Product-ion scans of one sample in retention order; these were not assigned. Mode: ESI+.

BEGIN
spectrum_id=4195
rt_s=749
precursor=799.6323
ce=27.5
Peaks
peak 86.097 3
peak 184.074 100
peak 185.078 21
peak 186.079 14
END

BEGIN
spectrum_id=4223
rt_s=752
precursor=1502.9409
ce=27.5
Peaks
peak 105.070 7
peak 111.995 7
peak 126.055 26
peak 127.059 7
peak 138.056 14
peak 144.066 20
peak 146.982 14
peak 168.066 10
peak 174.982 7
peak 186.076 32
peak 187.080 11
peak 204.087 100
peak 205.090 24
peak 264.269 52
peak 265.273 36
peak 305.147 8
peak 443.435 9
peak 470.090 8
peak 486.779 10
peak 531.172 8
peak 677.547 20
peak 939.536 8
END

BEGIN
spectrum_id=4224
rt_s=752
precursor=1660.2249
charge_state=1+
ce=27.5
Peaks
peak 146.982 52
peak 167.836 11
peak 170.356 9
peak 263.000 13
peak 276.036 13
peak 353.152 12
peak 359.919 13
peak 539.183 13
peak 617.550 18
peak 639.534 74
peak 677.551 100
peak 763.530 35
peak 801.544 32
peak 822.605 20
peak 1008.138 18
peak 1450.744 17
END

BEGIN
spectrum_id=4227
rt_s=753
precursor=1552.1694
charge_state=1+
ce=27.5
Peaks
peak 121.475 3
peak 125.000 3
peak 147.454 3
peak 176.937 3
peak 184.074 100
peak 213.169 4
peak 337.178 4
peak 351.896 4
peak 356.080 4
peak 374.806 5
peak 400.055 4
peak 858.218 6
END

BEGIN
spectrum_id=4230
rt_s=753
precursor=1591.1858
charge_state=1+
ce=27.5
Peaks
peak 125.000 4
peak 134.123 4
peak 146.982 4
peak 184.074 100
peak 190.509 5
peak 202.477 5
peak 244.164 7
peak 309.631 5
END

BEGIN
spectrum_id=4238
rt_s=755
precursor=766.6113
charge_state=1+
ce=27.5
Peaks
peak 86.097 4
peak 184.074 100
END

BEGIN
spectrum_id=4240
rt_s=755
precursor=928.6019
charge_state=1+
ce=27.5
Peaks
peak 85.101 3
peak 86.097 39
peak 89.060 3
peak 91.950 10
peak 95.086 4
peak 146.982 77
peak 198.847 3
peak 329.188 3
peak 382.857 3
peak 655.567 16
peak 677.551 100
peak 677.669 4
peak 779.354 3
peak 801.542 36
peak 860.620 23
END

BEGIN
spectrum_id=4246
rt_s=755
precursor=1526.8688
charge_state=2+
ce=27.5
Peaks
peak 221.706 6
peak 283.555 8
peak 352.062 14
peak 499.966 9
peak 854.653 14
peak 994.712 10
peak 1197.799 100
peak 1508.852 17
peak 1526.869 28
peak 1749.848 11
peak 1757.046 10
END

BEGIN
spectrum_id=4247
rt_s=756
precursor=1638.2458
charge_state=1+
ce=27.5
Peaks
peak 131.061 6
peak 162.714 6
peak 184.074 100
peak 222.322 6
peak 267.409 7
peak 267.436 8
peak 306.777 7
peak 366.767 8
peak 598.723 10
peak 840.962 9
peak 971.801 12
END

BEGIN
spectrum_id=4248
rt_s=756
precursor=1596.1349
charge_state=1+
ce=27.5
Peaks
peak 140.074 13
peak 140.086 12
peak 144.738 13
peak 146.982 38
peak 153.421 14
peak 184.074 100
peak 188.767 15
peak 320.200 20
peak 435.763 22
peak 639.536 32
peak 708.548 25
peak 810.595 23
peak 884.300 24
peak 1199.812 30
END

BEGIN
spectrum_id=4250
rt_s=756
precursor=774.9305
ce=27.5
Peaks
peak 67.055 3
peak 81.070 3
peak 86.097 3
peak 91.950 8
peak 94.061 3
peak 95.086 4
peak 120.967 11
peak 121.102 3
peak 145.998 3
peak 164.009 14
peak 184.074 100
peak 185.078 13
peak 307.300 5
peak 351.683 3
peak 352.063 12
peak 389.222 2
peak 463.223 6
peak 633.519 9
peak 731.498 7
END

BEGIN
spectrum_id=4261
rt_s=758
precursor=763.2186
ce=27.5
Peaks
peak 86.097 4
peak 91.058 2
peak 184.074 100
peak 185.078 7
peak 301.060 3
END

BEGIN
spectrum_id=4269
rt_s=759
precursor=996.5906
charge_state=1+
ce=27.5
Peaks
peak 91.951 100
peak 146.982 74
peak 655.573 20
peak 677.547 76
peak 735.024 23
peak 801.539 38
peak 860.617 26
END

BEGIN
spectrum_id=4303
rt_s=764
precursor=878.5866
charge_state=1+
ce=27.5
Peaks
peak 86.097 34
peak 91.954 24
peak 146.982 100
peak 184.074 13
peak 270.709 10
peak 395.907 11
peak 427.513 11
peak 428.143 13
peak 605.550 22
peak 627.535 58
peak 705.141 12
peak 751.523 32
peak 810.591 28
END

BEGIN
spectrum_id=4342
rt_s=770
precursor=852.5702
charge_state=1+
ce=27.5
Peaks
peak 71.086 2
peak 86.097 30
peak 91.951 9
peak 102.092 2
peak 146.982 100
peak 184.074 45
peak 185.078 8
peak 186.079 2
peak 229.022 2
peak 384.325 2
peak 441.239 2
peak 579.537 27
peak 601.518 54
peak 725.511 36
peak 784.585 28
END

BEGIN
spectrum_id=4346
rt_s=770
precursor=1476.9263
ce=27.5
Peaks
peak 126.056 24
peak 138.055 14
peak 146.982 16
peak 169.068 12
peak 186.077 53
peak 187.080 20
peak 202.167 11
peak 204.087 100
peak 205.091 20
peak 206.091 14
peak 264.270 41
peak 265.274 29
peak 266.277 13
peak 290.089 13
peak 349.766 11
peak 367.128 11
peak 388.311 11
peak 397.825 12
peak 1234.144 11
END

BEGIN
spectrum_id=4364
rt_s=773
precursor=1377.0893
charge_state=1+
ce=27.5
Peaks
peak 146.982 100
peak 192.954 6
peak 304.135 6
peak 566.583 7
peak 579.535 30
peak 601.518 68
peak 725.513 52
peak 746.872 7
peak 784.584 40
END

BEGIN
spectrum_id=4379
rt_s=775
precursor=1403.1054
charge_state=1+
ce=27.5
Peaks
peak 146.982 100
peak 188.009 3
peak 411.683 2
peak 467.255 2
peak 469.270 2
peak 476.834 2
peak 533.930 2
peak 564.140 2
peak 579.535 25
peak 601.518 49
peak 605.550 13
peak 627.534 38
peak 725.512 31
peak 751.528 23
peak 781.055 2
peak 784.587 27
peak 810.604 18
END

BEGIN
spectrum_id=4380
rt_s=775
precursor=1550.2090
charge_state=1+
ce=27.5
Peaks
peak 184.074 100
peak 762.609 3
peak 788.621 3
END

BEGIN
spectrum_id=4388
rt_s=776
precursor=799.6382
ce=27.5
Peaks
peak 86.097 4
peak 91.949 3
peak 91.955 3
peak 167.980 2
peak 184.074 100
peak 185.078 13
END

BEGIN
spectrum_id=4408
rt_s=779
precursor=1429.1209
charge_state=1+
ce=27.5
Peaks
peak 146.982 93
peak 467.254 7
peak 605.553 39
peak 627.534 100
peak 627.641 2
peak 751.528 52
peak 810.601 43
END

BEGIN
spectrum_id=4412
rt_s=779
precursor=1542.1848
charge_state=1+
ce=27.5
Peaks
peak 125.001 4
peak 184.050 2
peak 184.074 100
peak 185.078 6
peak 788.614 2
END

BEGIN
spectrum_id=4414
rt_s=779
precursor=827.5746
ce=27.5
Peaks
peak 86.097 10
peak 91.950 2
peak 162.956 12
peak 184.074 100
peak 185.078 11
END

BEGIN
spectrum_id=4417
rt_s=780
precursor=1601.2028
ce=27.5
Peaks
peak 125.000 2
peak 146.982 11
peak 184.074 100
peak 185.078 10
peak 198.090 2
peak 605.557 2
peak 606.562 2
peak 627.535 6
peak 628.538 8
peak 629.541 5
peak 751.533 3
peak 752.531 5
peak 753.531 3
peak 810.600 3
peak 811.605 4
peak 812.610 3
END

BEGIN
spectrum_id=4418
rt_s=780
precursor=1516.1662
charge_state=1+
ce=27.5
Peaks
peak 113.372 3
peak 125.000 4
peak 145.224 3
peak 146.982 7
peak 163.858 3
peak 169.794 4
peak 175.111 3
peak 184.074 100
peak 184.472 4
peak 494.477 3
peak 627.534 6
peak 651.593 4
peak 903.250 4
END

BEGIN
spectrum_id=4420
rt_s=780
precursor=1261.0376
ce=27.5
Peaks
peak 91.948 46
peak 91.954 91
peak 112.153 21
peak 146.983 54
peak 342.799 23
peak 614.590 25
peak 627.535 30
peak 641.516 100
peak 642.516 53
peak 650.588 30
peak 742.456 23
peak 774.586 38
peak 838.625 22
END

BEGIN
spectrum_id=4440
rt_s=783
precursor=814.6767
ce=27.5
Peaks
peak 86.097 4
peak 184.074 100
peak 185.078 8
peak 186.078 6
END

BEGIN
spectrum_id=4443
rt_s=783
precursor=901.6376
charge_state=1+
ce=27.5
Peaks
peak 86.064 3
peak 86.097 23
peak 91.951 7
peak 146.982 13
peak 184.074 3
peak 610.588 2
peak 650.480 4
peak 650.588 100
peak 774.579 47
peak 833.654 11
END

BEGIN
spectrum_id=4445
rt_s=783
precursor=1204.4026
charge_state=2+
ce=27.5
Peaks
peak 198.090 4
peak 229.184 3
peak 243.751 3
peak 387.611 4
peak 467.257 5
peak 528.341 4
peak 605.552 31
peak 627.534 99
peak 628.541 8
peak 651.594 5
peak 652.594 5
peak 751.398 3
peak 751.526 85
peak 752.531 6
peak 810.600 100
peak 811.606 9
peak 1698.987 5
peak 2041.717 6
END

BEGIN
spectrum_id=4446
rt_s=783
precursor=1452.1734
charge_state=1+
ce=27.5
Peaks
peak 146.982 13
peak 650.479 6
peak 650.586 100
peak 774.579 52
peak 833.658 17
peak 1258.940 4
END

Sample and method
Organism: Mus musculus
MS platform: Thermo Q Exactive Orbitrap
Medium: high-fat diet
Material: blood plasma
Treatment: dimethyl fumarate
Sample: chromatography: Reversed phase; Thermo Acclaim C30 (150 x 2.1mm,3um); diet: HFD; sample source: Plasma
Data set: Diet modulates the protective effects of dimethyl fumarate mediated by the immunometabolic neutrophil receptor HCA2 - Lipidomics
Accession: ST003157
